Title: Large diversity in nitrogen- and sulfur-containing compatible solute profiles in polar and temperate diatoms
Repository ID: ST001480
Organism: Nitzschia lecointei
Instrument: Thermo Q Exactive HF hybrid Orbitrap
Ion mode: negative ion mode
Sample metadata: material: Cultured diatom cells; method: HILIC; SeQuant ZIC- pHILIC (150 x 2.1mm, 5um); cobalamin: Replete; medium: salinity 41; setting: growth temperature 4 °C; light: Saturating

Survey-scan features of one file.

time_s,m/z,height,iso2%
1100,120.056,8.3e5,-
1100,148.051,7.8e5,-
1110,96.959,1.7e6,-
1112,60.983,1.3e6,-
1117,156.012,9.1e6,-
1117,83.024,2.4e6,-
1117,65.013,2.0e6,-
1117,68.013,1.1e6,-
1117,122.035,8.2e5,-
1117,66.009,7.8e5,-
1117,60.008,1.6e6,-
1117,92.024,9.8e5,-
1118,61.001,1.2e6,-
1121,96.959,1.7e6,-
1121,60.983,1.2e6,-
1125,173.104,3.8e6,-
1125,65.013,1.3e6,-
1128,131.082,1.1e6,-
1128,61.000,9.8e5,-
1129,94.979,1.4e6,-
1130,60.983,1.2e6,-
1131,96.959,1.7e6,-
1134,145.051,9.8e5,-
1135,60.983,1.2e6,-
1135,131.035,7.8e5,-
1136,60.967,8.4e5,-
1138,61.001,1.2e6,-
1144,60.983,1.0e6,-
1146,96.959,1.6e6,-
1155,74.993,1.9e6,-
1158,136.051,8.4e5,-
1159,65.013,1.4e6,-
1161,61.001,1.2e6,-
1163,96.959,1.8e6,-
1163,60.983,1.1e6,-
1165,60.983,9.4e5,-
1166,61.000,1.3e6,-
1173,60.983,1.2e6,-
1176,60.983,9.0e5,-
1178,96.959,1.6e6,-
